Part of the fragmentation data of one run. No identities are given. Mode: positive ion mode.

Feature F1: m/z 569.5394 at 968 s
mz:121.061; i:4
mz:123.036; i:6
mz:135.030; i:13
mz:137.113; i:6
mz:149.048; i:5
mz:151.071; i:4
mz:153.055; i:3
mz:172.172; i:4
mz:207.160; i:5
mz:225.170; i:53
mz:253.280; i:4
mz:254.279; i:23
mz:271.306; i:19
mz:272.297; i:100
mz:328.319; i:13
mz:496.499; i:14

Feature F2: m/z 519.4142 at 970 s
mz:211.020; i:7
mz:294.176; i:7
mz:297.203; i:8
mz:312.221; i:7
mz:327.162; i:7
mz:345.822; i:7
mz:347.367; i:7
mz:371.189; i:7
mz:383.395; i:9
mz:389.240; i:14
mz:459.041; i:25
mz:460.044; i:12
mz:461.331; i:18
mz:462.841; i:9
mz:477.448; i:7
mz:487.355; i:7
mz:501.428; i:100
mz:502.588; i:16

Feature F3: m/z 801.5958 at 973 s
mz:183.944; i:57
mz:221.984; i:15
mz:340.988; i:7
mz:425.120; i:8
mz:463.218; i:9
mz:464.185; i:7
mz:523.213; i:53
mz:536.226; i:7
mz:592.281; i:20
mz:606.414; i:18
mz:607.313; i:85
mz:608.302; i:8
mz:634.336; i:14
mz:635.355; i:28
mz:636.354; i:100
mz:652.343; i:52
mz:713.519; i:5
mz:755.505; i:37

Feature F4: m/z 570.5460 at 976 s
mz:121.094; i:6
mz:123.071; i:7
mz:134.990; i:12
mz:137.054; i:5
mz:149.058; i:7
mz:151.078; i:4
mz:158.175; i:4
mz:207.191; i:5
mz:225.147; i:47
mz:254.275; i:28
mz:271.323; i:5
mz:272.255; i:100
mz:273.313; i:4
mz:328.334; i:15
mz:371.186; i:5
mz:496.427; i:12
mz:514.397; i:5
mz:553.338; i:13

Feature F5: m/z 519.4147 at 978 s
mz:201.221; i:10
mz:252.204; i:7
mz:300.362; i:7
mz:331.371; i:7
mz:343.214; i:8
mz:358.274; i:8
mz:362.996; i:14
mz:377.396; i:9
mz:407.158; i:12
mz:431.174; i:10
mz:435.181; i:15
mz:459.155; i:19
mz:460.082; i:10
mz:461.256; i:13
mz:477.146; i:11
mz:501.500; i:100
mz:502.510; i:9
mz:513.124; i:9

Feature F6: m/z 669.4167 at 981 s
mz:178.910; i:4
mz:296.161; i:4
mz:369.278; i:7
mz:411.206; i:4
mz:439.172; i:4
mz:460.929; i:5
mz:469.270; i:4
mz:477.342; i:6
mz:517.417; i:5
mz:557.098; i:5
mz:584.157; i:5
mz:609.340; i:6
mz:611.396; i:100
mz:612.354; i:16
mz:613.218; i:13
mz:634.568; i:6
mz:651.592; i:68
mz:654.131; i:11

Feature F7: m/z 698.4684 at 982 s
mz:105.974; i:6
mz:145.071; i:6
mz:191.952; i:6
mz:324.215; i:6
mz:324.729; i:6
mz:354.651; i:6
mz:359.838; i:6
mz:430.279; i:6
mz:467.428; i:7
mz:474.214; i:6
mz:499.239; i:100
mz:555.302; i:73
mz:588.363; i:7
mz:611.364; i:18
mz:657.474; i:7

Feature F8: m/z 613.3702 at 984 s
mz:444.180; i:9
mz:445.184; i:11
mz:499.238; i:5
mz:500.243; i:47
mz:501.246; i:100
mz:556.305; i:6
mz:557.309; i:28

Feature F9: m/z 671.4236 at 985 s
mz:367.213; i:7
mz:503.003; i:5
mz:535.157; i:6
mz:541.384; i:5
mz:583.465; i:6
mz:586.094; i:5
mz:586.986; i:5
mz:595.314; i:5
mz:611.242; i:18
mz:612.345; i:100
mz:613.332; i:22
mz:615.286; i:5
mz:625.437; i:5
mz:636.310; i:4
mz:652.801; i:13
mz:653.562; i:21
mz:654.423; i:14
mz:663.199; i:6

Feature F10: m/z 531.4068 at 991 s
mz:111.018; i:7
mz:167.020; i:3
mz:185.089; i:3
mz:273.096; i:34
mz:291.080; i:26
mz:345.116; i:100
mz:513.273; i:40

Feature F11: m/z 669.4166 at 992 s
mz:236.955; i:15
mz:319.096; i:10
mz:339.156; i:11
mz:383.271; i:13
mz:387.149; i:17
mz:447.125; i:23
mz:495.518; i:11
mz:505.263; i:17
mz:525.017; i:41
mz:571.531; i:11
mz:584.775; i:22
mz:609.632; i:18
mz:611.309; i:92
mz:613.300; i:42
mz:625.749; i:11
mz:630.779; i:11
mz:633.283; i:13
mz:651.464; i:100

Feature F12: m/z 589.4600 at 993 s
mz:252.970; i:5
mz:277.175; i:10
mz:295.320; i:12
mz:453.151; i:11
mz:471.411; i:11
mz:501.431; i:10
mz:504.022; i:9
mz:515.419; i:9
mz:526.030; i:7
mz:527.569; i:6
mz:529.255; i:27
mz:531.351; i:100
mz:543.608; i:6
mz:553.445; i:11
mz:557.152; i:5
mz:571.429; i:64
mz:572.407; i:13
mz:589.468; i:44

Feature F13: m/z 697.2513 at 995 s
mz:555.300; i:12
mz:567.373; i:14
mz:585.394; i:13
mz:598.527; i:13
mz:599.482; i:23
mz:609.772; i:12
mz:611.864; i:40
mz:612.962; i:20
mz:637.280; i:26
mz:638.307; i:38
mz:639.343; i:30
mz:649.409; i:13
mz:653.365; i:29
mz:654.231; i:13
mz:678.700; i:31
mz:679.451; i:100
mz:680.391; i:86
mz:688.612; i:24

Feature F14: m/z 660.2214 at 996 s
mz:236.991; i:5
mz:238.087; i:4
mz:239.001; i:7
mz:610.160; i:11
mz:611.051; i:100
mz:642.443; i:4

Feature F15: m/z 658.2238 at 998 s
mz:163.060; i:6
mz:237.079; i:100
mz:238.080; i:31
mz:239.075; i:38
mz:311.098; i:6
mz:313.095; i:4

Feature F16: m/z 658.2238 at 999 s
mz:237.100; i:11
mz:238.141; i:4
mz:239.044; i:4
mz:608.470; i:14
mz:609.158; i:100

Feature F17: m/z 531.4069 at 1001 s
mz:110.983; i:9
mz:167.140; i:3
mz:185.108; i:3
mz:273.093; i:36
mz:291.096; i:28
mz:345.136; i:100
mz:513.304; i:48

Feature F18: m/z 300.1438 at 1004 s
mz:98.034; i:9
mz:158.893; i:12
mz:187.149; i:10
mz:190.941; i:7
mz:195.163; i:10
mz:199.014; i:18
mz:215.199; i:33
mz:223.083; i:22
mz:237.970; i:11
mz:239.858; i:13
mz:241.150; i:12
mz:245.092; i:36
mz:247.260; i:20
mz:255.960; i:11
mz:259.088; i:24
mz:270.234; i:14
mz:282.065; i:100
mz:283.109; i:85

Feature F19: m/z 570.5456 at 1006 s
mz:123.049; i:4
mz:135.035; i:13
mz:137.098; i:5
mz:151.111; i:4
mz:207.218; i:5
mz:225.134; i:50
mz:254.320; i:18
mz:272.217; i:100
mz:328.349; i:13
mz:371.225; i:18
mz:413.280; i:4
mz:485.011; i:5
mz:496.432; i:12
mz:511.113; i:5
mz:514.330; i:5
mz:535.129; i:4
mz:552.473; i:11
mz:553.322; i:49

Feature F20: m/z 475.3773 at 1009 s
mz:83.116; i:27
mz:99.005; i:89
mz:113.029; i:39
mz:140.994; i:96
mz:149.014; i:29
mz:155.071; i:76
mz:166.938; i:12
mz:168.965; i:25
mz:289.019; i:67
mz:302.984; i:90
mz:307.128; i:79
mz:317.139; i:24
mz:321.144; i:100
mz:335.163; i:65
mz:401.309; i:12
mz:415.199; i:17
mz:419.090; i:88
mz:457.292; i:44

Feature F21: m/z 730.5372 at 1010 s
mz:183.963; i:100
mz:712.586; i:4

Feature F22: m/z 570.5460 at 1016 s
mz:121.020; i:4
mz:123.033; i:7
mz:135.021; i:10
mz:136.979; i:6
mz:149.021; i:6
mz:151.047; i:4
mz:153.070; i:4
mz:158.143; i:4
mz:163.066; i:5
mz:207.119; i:4
mz:225.139; i:51
mz:254.254; i:26
mz:272.241; i:100
mz:299.250; i:4
mz:328.277; i:16
mz:371.281; i:7
mz:496.429; i:9
mz:553.342; i:16

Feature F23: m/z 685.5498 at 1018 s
mz:570.516; i:100
mz:667.443; i:9
mz:668.473; i:28

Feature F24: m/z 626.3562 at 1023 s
mz:102.985; i:26
mz:122.957; i:4
mz:180.963; i:14
mz:226.950; i:100
mz:254.945; i:7
mz:272.955; i:6
mz:283.263; i:3
mz:339.076; i:6

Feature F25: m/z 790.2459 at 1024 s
mz:133.086; i:9
mz:149.045; i:16
mz:184.073; i:32
mz:221.083; i:11
mz:223.063; i:10
mz:237.079; i:62
mz:266.999; i:13
mz:281.051; i:31
mz:285.012; i:21
mz:299.062; i:19
mz:341.018; i:42
mz:355.069; i:100
mz:359.029; i:32
mz:429.085; i:10
mz:502.145; i:10
mz:548.218; i:9
mz:729.456; i:40
mz:730.461; i:10

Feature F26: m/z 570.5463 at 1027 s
mz:121.057; i:5
mz:123.024; i:5
mz:134.975; i:9
mz:137.065; i:4
mz:149.029; i:5
mz:151.072; i:4
mz:207.198; i:5
mz:225.108; i:46
mz:254.276; i:24
mz:271.228; i:7
mz:272.240; i:100
mz:299.164; i:4
mz:328.303; i:16
mz:371.290; i:6
mz:496.546; i:12
mz:514.391; i:4
mz:552.564; i:6
mz:553.371; i:18

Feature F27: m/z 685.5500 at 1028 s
mz:570.438; i:100
mz:667.009; i:6
mz:667.769; i:8
mz:668.407; i:24

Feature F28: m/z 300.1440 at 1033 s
mz:126.035; i:11
mz:151.139; i:10
mz:167.997; i:11
mz:176.917; i:11
mz:179.199; i:15
mz:183.065; i:9
mz:184.174; i:14
mz:187.128; i:11
mz:196.786; i:11
mz:240.163; i:51
mz:246.120; i:14
mz:253.849; i:14
mz:256.140; i:28
mz:264.151; i:12
mz:265.158; i:32
mz:268.285; i:13
mz:282.219; i:95
mz:283.189; i:100

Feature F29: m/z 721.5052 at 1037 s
mz:107.967; i:4
mz:123.040; i:5
mz:184.073; i:100
mz:212.842; i:3
mz:277.176; i:4
mz:284.236; i:4
mz:297.792; i:3
mz:438.467; i:3
mz:493.249; i:7
mz:528.493; i:4
mz:549.314; i:15
mz:550.558; i:3
mz:605.376; i:21
mz:625.134; i:4
mz:661.439; i:16
mz:669.016; i:3

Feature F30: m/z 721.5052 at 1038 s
mz:184.031; i:16
mz:419.463; i:7
mz:591.423; i:10
mz:623.699; i:8
mz:636.273; i:25
mz:637.221; i:11
mz:661.370; i:100
mz:662.754; i:9
mz:663.493; i:12
mz:665.476; i:15
mz:672.275; i:6
mz:675.561; i:7
mz:677.586; i:6
mz:678.531; i:6
mz:685.663; i:9
mz:702.462; i:14
mz:703.590; i:39
mz:704.539; i:24

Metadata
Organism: Homo sapiens
Mass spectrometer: LTQ Velos ETD
Material: cerebrospinal fluid
Clinical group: undiagnosed disease patient or family member
Method: lipidomics LC-MS/MS positive mode
Data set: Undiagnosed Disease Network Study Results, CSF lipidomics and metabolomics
